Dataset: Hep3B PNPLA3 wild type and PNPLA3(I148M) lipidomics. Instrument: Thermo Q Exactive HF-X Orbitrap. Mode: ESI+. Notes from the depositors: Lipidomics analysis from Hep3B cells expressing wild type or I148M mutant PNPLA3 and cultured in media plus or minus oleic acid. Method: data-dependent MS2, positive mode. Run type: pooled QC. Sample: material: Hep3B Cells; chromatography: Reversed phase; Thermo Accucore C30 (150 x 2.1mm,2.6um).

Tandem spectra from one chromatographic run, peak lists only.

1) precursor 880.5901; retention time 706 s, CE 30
82.9599 19
106.8547 21
234.1647 21
302.7882 100
302.8083 37
313.2734 26
407.9799 21
579.4447 23
655.1071 21
703.3523 23

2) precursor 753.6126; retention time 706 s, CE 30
86.0969 4
124.9998 1
184.0731 100

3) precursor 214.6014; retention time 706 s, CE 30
51.0000 85
63.0275 93
97.9563 93
155.0702 100
172.1708 82
175.9890 89
189.8754 90

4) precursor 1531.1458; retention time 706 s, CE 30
124.9999 3
146.9818 5
184.0732 100
185.0764 3
198.0888 2
302.7841 8
302.8076 3
507.2264 2
716.8779 4
1040.0310 2

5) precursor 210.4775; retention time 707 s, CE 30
59.0497 100
87.0443 79
107.0705 44
108.0943 45
121.0663 46

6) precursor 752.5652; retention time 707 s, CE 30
86.0968 4
124.9999 1
184.0731 100
184.8043 1

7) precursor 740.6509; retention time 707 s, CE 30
77.0765 23
87.9521 21
101.8916 21
218.0440 21
302.7847 100
313.2729 70
632.4990 26

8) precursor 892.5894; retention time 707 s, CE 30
83.0905 27
124.8890 24
138.0233 23
260.9781 23
286.7388 26
302.7869 100
592.7357 24
648.1497 24
701.9721 34
768.7591 24

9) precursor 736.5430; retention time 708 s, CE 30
74.0969 100
76.0484 10
102.0316 10
107.0065 10
184.0733 58
185.0770 16
186.0779 14
302.7941 37
698.2678 11
702.7199 13

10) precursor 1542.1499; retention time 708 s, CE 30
124.9997 3
146.9812 3
162.6892 2
184.0731 100
185.0765 5
198.0886 2
302.7981 5
401.8589 2
613.3250 2
1296.1606 2

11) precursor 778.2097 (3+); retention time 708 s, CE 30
184.0731 4
201.1634 2
253.2520 4
302.7773 2
302.7980 5
327.2888 6
354.2784 2
385.2741 2
637.5178 100
718.3831 2

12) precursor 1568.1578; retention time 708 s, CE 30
124.9999 2
184.0731 100
186.0769 2
198.0885 2
302.7796 3
302.8010 6
618.3385 1
698.5619 2
716.2540 2
716.3228 2

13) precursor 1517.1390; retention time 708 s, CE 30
106.1760 2
125.0002 3
146.9814 2
184.0730 100
185.0762 5
302.7870 17
511.3862 2
605.1077 2
719.5981 6
1491.1719 2

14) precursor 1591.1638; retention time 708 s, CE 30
184.0731 100
185.0766 4
302.7795 3
302.7967 6
595.8204 3
807.9337 2
929.1941 3
1043.5464 2
1045.4701 2
1436.7383 2

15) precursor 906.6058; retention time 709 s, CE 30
66.9979 23
156.0502 22
159.0487 23
204.0494 23
302.7875 100
339.2884 68
345.2427 30
462.8758 26
703.7438 36
732.0446 25

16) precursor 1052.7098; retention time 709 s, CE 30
252.2678 9
264.2679 100
282.2780 13
302.7796 19
302.8013 32
548.5365 8
605.4711 8
718.5298 19
727.4742 8
951.8400 9

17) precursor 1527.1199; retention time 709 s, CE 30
146.9816 13
184.0731 100
185.0768 4
198.0889 4
302.7894 28
592.5278 4
717.1707 10
1158.2469 4
1158.5287 4
1497.5503 4

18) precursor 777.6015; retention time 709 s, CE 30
86.0968 20
133.0855 13
146.9814 100
184.0728 16
302.7820 23
302.8019 17
594.5356 29
664.8920 12
703.0199 18
758.8458 13

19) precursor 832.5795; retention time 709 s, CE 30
86.0969 7
146.9815 14
184.0731 100
302.7974 24
304.1479 7
393.8391 7
524.9170 9
649.5122 12
702.0785 11
741.1985 8

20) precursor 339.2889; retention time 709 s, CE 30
67.0548 50
69.0704 62
83.0858 51
95.0858 68
97.1014 35
109.1011 54
121.1010 46
265.2521 33
302.7885 73
339.2875 100

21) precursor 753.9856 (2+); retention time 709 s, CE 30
124.9998 2
184.0731 100

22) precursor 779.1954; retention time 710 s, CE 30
57.0705 58
71.0861 67
81.0702 60
83.0859 51
85.1015 46
95.0858 53
131.0851 46
302.8005 70
638.5201 100
701.3801 49

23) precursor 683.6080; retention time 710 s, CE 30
97.8657 15
105.0701 22
168.8359 15
239.0930 14
272.7143 14
302.7846 34
355.2997 23
384.3256 100
401.3549 15
494.8272 14

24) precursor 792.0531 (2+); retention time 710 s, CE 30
152.1971 7
162.9556 27
184.0731 100
212.3103 11
212.3225 27
302.7893 12
359.7186 7
497.6490 7
606.5435 10
651.5334 28

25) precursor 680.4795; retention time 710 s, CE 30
191.1910 15
302.7726 19
302.7917 62
314.0610 17
341.8938 18
363.9073 16
379.2633 15
401.9538 17
495.2659 100
551.3271 38

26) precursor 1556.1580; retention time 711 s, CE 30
124.9999 3
146.9817 2
184.0731 100
185.0767 2
198.0885 2
225.7893 2
302.7975 5
912.1812 2
1107.2581 2
1252.4946 2

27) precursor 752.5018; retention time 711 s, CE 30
60.0814 1
86.0968 4
124.9998 2
184.0731 100
184.8044 1

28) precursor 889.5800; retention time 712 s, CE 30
83.0861 27
120.9424 24
211.0069 25
302.7886 100
302.8064 24
339.2896 31
506.1900 23
545.3658 24
838.8387 23
864.1090 26

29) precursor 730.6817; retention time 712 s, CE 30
105.0701 10
184.0731 100
207.1731 8
302.7891 28
384.3249 63
386.3413 89
401.3526 8
453.0674 8
589.5184 8
693.8109 10

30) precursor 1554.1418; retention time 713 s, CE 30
124.9998 3
146.9818 6
184.0732 100
302.7729 4
302.7953 14
601.5174 4
623.5024 2
624.5071 3
697.9656 2
718.2004 4

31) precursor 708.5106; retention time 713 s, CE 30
184.0731 75
185.0765 25
302.7899 36
332.9489 10
351.1721 10
427.4249 9
439.2019 16
495.2643 100
551.3271 82
607.3908 11

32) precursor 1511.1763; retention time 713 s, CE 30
104.1073 3
125.0000 2
184.0731 100
302.7722 2
302.7912 13
563.5050 2
716.9377 4
743.5938 2
977.1124 2
1396.7081 2

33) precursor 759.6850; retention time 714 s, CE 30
86.0968 5
124.9998 2
184.0730 100
185.0765 14

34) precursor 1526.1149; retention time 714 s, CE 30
140.0538 2
146.9814 3
184.0731 100
185.0764 4
224.1556 1
241.9708 2
302.7924 14
454.5591 2
717.3575 5
1095.2506 2

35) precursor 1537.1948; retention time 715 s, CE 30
124.9998 3
184.0731 100
185.0766 6
198.0885 2
302.7852 4
716.9351 2

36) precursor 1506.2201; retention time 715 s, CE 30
124.9999 2
159.6977 1
184.0731 100
185.0767 4
198.0892 1
302.7770 1
302.7950 3
1312.3452 1

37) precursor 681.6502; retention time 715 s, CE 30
100.1123 27
202.1983 5
252.1735 5
302.7959 15
364.3560 20
378.3796 5
381.3828 100
491.9440 5
496.2715 6
645.6278 31

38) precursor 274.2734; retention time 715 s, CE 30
59.0288 4
64.8868 4
65.9062 3
104.0175 4
126.1664 4
157.1975 4
162.0337 4
274.2735 100

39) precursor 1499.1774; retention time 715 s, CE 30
124.9999 2
184.0731 100
198.0890 2
302.7924 3

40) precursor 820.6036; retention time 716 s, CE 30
184.0732 100
185.0773 9
214.8425 18
214.8547 7
299.9962 6
339.2882 18
367.3194 17
445.4072 6
709.7686 5
761.1274 5

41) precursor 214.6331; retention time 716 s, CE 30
108.8547 90
129.9243 100
136.9918 92

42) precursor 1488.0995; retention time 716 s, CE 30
125.0000 3
184.0730 100
186.2104 3
247.0546 3
272.1826 3
302.7917 28
717.7075 5
717.7759 6
828.2220 3
1203.6344 4

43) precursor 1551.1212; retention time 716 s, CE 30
124.9997 5
146.9815 5
184.0730 100
302.7921 30
348.0965 4
393.7407 4
484.1577 3
631.2682 4
717.8166 9
737.0714 4

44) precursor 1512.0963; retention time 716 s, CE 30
124.9999 3
184.0730 100
185.0768 6
302.7806 9
302.8027 9
719.1912 4
814.8485 2
827.2620 2
844.5467 2
1197.2782 2

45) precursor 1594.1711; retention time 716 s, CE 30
125.0000 2
146.9816 2
184.0731 100
185.0766 3
207.0551 2
302.7890 14
719.1972 4
719.2764 3
731.4990 2
1201.6742 2

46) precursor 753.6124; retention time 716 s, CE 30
86.0969 4
124.9998 1
184.0731 100

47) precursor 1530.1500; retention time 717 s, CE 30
124.9997 3
184.0731 100
185.0767 7
198.0886 2
214.8426 2
214.8547 1
311.5182 1
601.5204 1

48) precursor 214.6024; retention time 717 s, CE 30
52.0006 95
81.9808 96
101.0508 96
134.8743 100

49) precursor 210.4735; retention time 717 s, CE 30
59.0497 58
61.9877 50
66.0637 48
87.0444 98
93.9607 53
107.0706 100
130.0495 44
149.0597 63
198.0362 47

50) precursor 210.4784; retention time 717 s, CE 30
59.0498 87
87.0444 100
107.0705 91
146.1162 61
149.0594 78

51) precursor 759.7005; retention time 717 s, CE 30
60.0814 1
86.0968 4
124.9998 2
184.0731 100
185.0765 14

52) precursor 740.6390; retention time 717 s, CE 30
55.0549 29
120.9661 25
126.1103 26
133.1012 25
171.0298 26
215.0107 24
302.7879 100
313.2713 24
351.0169 26
702.0252 39

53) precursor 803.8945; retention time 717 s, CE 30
97.0710 12
108.0001 11
244.2036 15
274.8261 12
301.0167 12
302.7961 100
339.2889 28
367.3194 41
718.4988 25
718.5610 24

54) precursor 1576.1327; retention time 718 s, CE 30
124.9993 3
146.9817 4
184.0731 100
295.8546 3
302.7988 9
346.0986 3
521.9081 3
702.3774 4
857.1216 3
1532.8163 3

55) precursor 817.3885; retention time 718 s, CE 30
58.0342 37
184.0733 79
212.0214 33
299.7248 47
302.7788 70
302.8010 100
665.5064 41
738.1085 43

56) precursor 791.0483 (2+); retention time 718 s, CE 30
133.0856 16
184.0729 100
302.7785 27
302.7993 80
527.4590 17
605.5386 49
649.5137 31
716.8185 18
716.8888 26
1223.1769 18

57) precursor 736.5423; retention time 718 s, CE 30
74.0969 100
137.0131 11
174.1311 12
184.0727 51
302.7955 43
314.2202 11
353.4041 12
444.0932 10
701.9653 19
705.1014 13

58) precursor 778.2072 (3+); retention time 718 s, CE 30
184.0730 68
302.7901 100
339.2885 24
340.2917 17
341.3044 33
637.5170 30
717.4653 29
717.5298 17
1027.5789 15
1743.4236 15

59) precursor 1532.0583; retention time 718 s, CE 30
129.5993 2
146.9814 3
184.0731 100
185.0763 10
302.7930 18
341.3043 14
625.5179 21
717.8311 3
717.8945 3
1482.8195 2

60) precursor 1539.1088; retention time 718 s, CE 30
124.9997 3
146.9818 2
184.0731 100
185.0767 8
302.7780 3
302.7992 10
716.6219 5
897.4155 2
1192.1688 3
1410.6117 2

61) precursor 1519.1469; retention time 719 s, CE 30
124.9999 2
146.3198 1
184.0731 100
185.0765 5
302.7805 2
302.7981 3
561.8571 1
768.9867 1
887.1221 1
1023.3077 1

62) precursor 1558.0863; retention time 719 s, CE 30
124.9998 5
146.9815 5
184.0732 100
185.0765 8
302.7804 4
302.7982 7
341.3048 3
625.5164 5
651.5329 5
845.9894 3

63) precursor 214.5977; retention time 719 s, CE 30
62.0855 70
121.8752 69
191.0245 100
205.2271 78

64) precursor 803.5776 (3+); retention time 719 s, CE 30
184.0730 16
233.6043 10
247.2959 9
302.7834 29
302.8058 12
339.2886 100
367.3202 85
430.3923 9
495.4193 10
2244.6580 10

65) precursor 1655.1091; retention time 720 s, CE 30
265.2958 14
302.7797 16
302.7975 46
341.3042 100
625.5183 99
701.3932 22
708.5086 18
1225.6493 18
1342.5563 20
1447.7996 18

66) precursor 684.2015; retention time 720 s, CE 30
73.0471 38
91.0578 30
105.0698 33
281.7952 30
302.7927 100
359.0270 93
377.8949 29
384.3244 46
385.3286 41
475.7460 34

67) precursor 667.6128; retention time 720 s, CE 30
105.0700 40
131.0852 16
144.8574 16
189.9034 14
237.7802 15
302.8004 41
384.3261 38
386.3409 100
521.0229 16
653.1635 15

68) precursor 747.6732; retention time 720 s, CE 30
86.0968 4
124.9999 1
184.0731 100
185.0765 14

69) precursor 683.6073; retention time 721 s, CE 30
105.0702 24
215.8713 22
253.7170 21
302.7837 61
355.2998 34
382.3862 27
384.3250 100
401.3520 21
493.0538 21
553.7089 22

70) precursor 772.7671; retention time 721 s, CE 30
60.0814 1
86.0969 4
124.9997 2
184.0731 100

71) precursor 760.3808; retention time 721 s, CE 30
60.0814 2
86.0968 4
89.0602 1
124.9997 2
184.0731 100
185.0766 21
186.0773 10
302.7905 3
384.3250 1
528.2711 1

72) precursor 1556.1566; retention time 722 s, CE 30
124.9996 4
142.9498 2
146.9813 2
164.0081 2
184.0731 100
302.7733 2
302.7969 10
627.5307 3
649.5150 2
717.8043 3

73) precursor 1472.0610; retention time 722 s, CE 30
178.8326 14
184.0733 31
302.7719 20
302.7912 100
563.5008 28
564.5062 18
601.5208 25
627.5333 44
715.4002 25
1362.3190 14

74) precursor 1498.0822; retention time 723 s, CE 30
141.8236 9
168.9468 10
184.0732 100
302.7816 55
302.8058 31
589.5179 35
627.5308 29
716.1560 20
768.8824 10
821.8717 10

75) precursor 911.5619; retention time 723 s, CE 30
163.1476 13
283.0186 100
302.7855 40
320.2478 10
491.2886 12
703.2719 12
835.0543 11
885.7817 13

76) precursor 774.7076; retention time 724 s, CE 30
74.0969 2
86.0968 6
87.1001 1
124.9998 2
184.0730 100
185.0765 24
186.0774 8
302.7983 1

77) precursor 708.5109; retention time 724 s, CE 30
130.1641 11
184.0730 57
185.0767 20
212.8140 13
302.7981 43
421.7429 12
495.2654 100
551.3277 67
554.5425 12
607.3912 28

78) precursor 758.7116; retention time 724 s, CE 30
86.0968 4
124.9997 1
184.0731 100

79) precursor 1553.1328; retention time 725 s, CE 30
159.7789 4
184.0732 100
185.0765 6
196.6742 4
263.2341 4
302.7895 15
524.8771 5
624.4984 6
671.1252 5
701.7770 5

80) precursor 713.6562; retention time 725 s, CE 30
71.9812 17
99.9797 18
113.9236 18
142.8181 17
302.7952 59
305.1722 20
355.2971 22
365.6782 19
384.3245 53
414.3722 100

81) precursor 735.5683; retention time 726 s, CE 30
86.0968 9
184.0731 100
185.0765 19
186.0772 13
256.1041 6
262.0291 5
302.7760 6
302.7964 18
362.2375 5
711.6105 5

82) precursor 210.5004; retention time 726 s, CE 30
50.9664 42
59.0497 75
87.0444 100
87.0613 52
107.0705 89
149.0595 67

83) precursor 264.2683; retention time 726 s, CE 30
52.0414 2
53.9857 2
82.0656 3
96.1254 2
104.8554 2
264.2682 100

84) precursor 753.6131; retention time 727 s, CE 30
86.0968 4
124.9997 1
184.0730 100

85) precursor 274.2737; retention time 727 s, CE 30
67.0931 3
89.1135 3
89.9397 3
90.8900 3
114.8412 3
274.2734 100

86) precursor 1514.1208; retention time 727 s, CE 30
184.0732 100
207.3234 4
214.6338 6
302.7739 9
302.7982 25
435.7290 5
716.3841 7
716.4617 7
1008.2310 5
1066.6750 5

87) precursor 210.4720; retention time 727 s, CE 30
59.0498 72
73.9433 42
87.0446 100
107.0704 51
207.9642 55

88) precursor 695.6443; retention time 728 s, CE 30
70.0156 26
120.9545 24
159.8159 27
214.9723 100
221.9600 28
247.2505 30
414.3724 83
450.7280 26
484.4145 36

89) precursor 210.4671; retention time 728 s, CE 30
59.0497 71
87.0444 100
120.8699 68
149.0598 85
161.9068 65
199.8707 62

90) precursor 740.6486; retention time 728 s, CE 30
87.0755 57
95.8995 48
109.1008 53
121.8861 53
165.7931 64
235.0970 50
302.7834 100
379.1136 62
532.9206 59
533.0340 54

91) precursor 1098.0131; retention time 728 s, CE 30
214.9785 19
302.7929 6
560.5002 100
751.0883 6
854.8174 6
959.1552 7
1002.8480 6
1033.7643 6
1072.2833 7
1093.0051 7

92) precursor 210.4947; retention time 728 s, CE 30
60.0813 100
73.0289 79
87.0444 97
97.8628 79
109.1407 75
128.0195 85

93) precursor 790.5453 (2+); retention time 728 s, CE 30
120.9659 41
133.0859 19
164.0079 89
184.0732 59
302.7971 59
605.5413 30
627.5322 40
649.5169 100
650.5170 26
702.2518 26

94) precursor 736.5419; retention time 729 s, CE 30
74.0969 100
184.0727 54
185.0766 20
209.2064 12
302.7937 48
306.1594 12
406.3354 13
529.5135 13
672.4700 13
701.8421 19

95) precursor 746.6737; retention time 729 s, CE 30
86.0968 4
124.9997 1
184.0730 100
384.3255 2

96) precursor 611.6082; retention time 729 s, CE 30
58.9478 29
68.9272 27
74.0970 100
74.9903 24
175.0607 28
264.2687 44
275.2607 30
302.7825 88
331.9589 27
368.9098 28

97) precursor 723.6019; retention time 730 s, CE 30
210.9960 84
302.7827 11
302.7996 19
314.1393 11
386.1980 9
449.8804 11
495.2664 22
551.3295 15
616.7992 13
723.5997 100

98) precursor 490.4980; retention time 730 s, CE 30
147.0187 8
180.0722 8
252.2679 100
270.1157 8
302.7851 22
302.8029 16
323.0913 7
332.2513 8
362.4221 9
441.5373 8

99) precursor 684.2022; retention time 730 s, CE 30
73.0473 25
91.0578 33
167.0554 24
225.0427 23
239.0948 32
285.0096 21
302.7938 39
355.0692 24
359.0275 100
384.3254 18

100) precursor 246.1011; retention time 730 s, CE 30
84.9599 100
114.0601 47
125.9860 43
133.0798 37
163.0279 56

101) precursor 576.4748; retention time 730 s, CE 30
50.9588 17
74.9950 23
103.1127 19
302.7888 100
439.2951 23

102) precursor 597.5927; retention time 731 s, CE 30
62.0733 33
72.9411 29
78.8782 27
107.1216 28
221.8356 31
264.2686 100
302.7779 61
302.8001 83
338.6566 30
441.9355 30

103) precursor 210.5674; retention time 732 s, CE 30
67.9097 29
87.0442 42
107.0707 51
131.8667 29
132.1568 29
134.1669 31
149.0594 100

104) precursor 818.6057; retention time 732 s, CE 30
61.9883 6
86.0968 12
146.9817 11
184.0731 100
214.9613 10
214.9728 15
302.7964 6
502.0628 6
633.2007 7
690.9330 6

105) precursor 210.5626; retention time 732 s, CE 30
59.0498 87
87.0444 80
107.0704 49
149.0596 100
151.0753 64

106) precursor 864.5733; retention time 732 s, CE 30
83.9965 67
201.9772 79
257.2864 70
302.7882 100
576.2992 67
628.0860 67
810.3900 68
813.4204 73
851.5715 73
857.0787 68

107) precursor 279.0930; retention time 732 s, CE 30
61.0207 5
65.9509 6
70.0823 5
90.8887 5
149.0230 16
156.1410 6
274.8785 6
279.0928 100

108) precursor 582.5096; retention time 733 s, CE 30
113.8988 13
121.0211 13
121.1013 13
251.7256 15
252.2681 22
264.2682 100
270.0340 14
282.2789 24
302.7824 46
311.2589 18

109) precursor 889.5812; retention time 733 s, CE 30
62.0404 29
187.8683 22
211.8193 76
211.8317 100
211.8391 21
302.7881 47
341.3050 22
458.1115 23
608.1062 27
630.9424 22

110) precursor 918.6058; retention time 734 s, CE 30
65.8987 21
167.9641 27
302.7905 100
323.9899 26
367.1665 24
620.6710 27
701.6596 33
738.6351 30
886.6896 25
913.2990 27

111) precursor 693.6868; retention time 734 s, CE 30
100.1123 29
184.0732 100
185.0765 36
200.0369 15
302.7836 37
302.8051 16
381.3833 43
394.4017 19
411.4294 25
619.7354 15

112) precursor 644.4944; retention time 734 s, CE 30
62.0872 51
89.0601 76
113.9562 39
133.0856 61
163.9657 39
213.8777 39
233.0656 40
302.7980 100
467.3902 36
477.2914 52

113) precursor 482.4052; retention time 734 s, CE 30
62.0908 40
77.9301 37
89.0600 93
133.0856 100
268.2295 40
302.7862 97
302.8035 48
338.3846 37
391.2766 44
452.8059 37

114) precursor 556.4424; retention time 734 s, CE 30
89.0600 100
133.0857 67
167.7899 36
266.7003 37
302.7977 48
313.9752 34
322.8796 37
405.9930 36
412.3972 46
426.7410 36

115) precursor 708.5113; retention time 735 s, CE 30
71.0296 16
184.0730 38
302.7960 60
318.2526 15
425.8062 16
439.2021 25
495.2646 100
551.3260 65
607.3873 16
702.1627 25

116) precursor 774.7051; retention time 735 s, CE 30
74.0969 11
86.0968 5
184.0730 100
185.0766 24
186.0770 6
302.7843 3
302.8055 2
384.3246 3
479.3762 1
517.2823 1

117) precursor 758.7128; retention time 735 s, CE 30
74.0969 2
86.0968 4
124.9999 1
184.0730 100

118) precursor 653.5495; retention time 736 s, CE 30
57.0705 100
67.0546 60
71.0861 77
81.0701 71
91.0546 49
95.0856 76
105.0699 49
206.0904 54
302.7990 93
591.0755 52
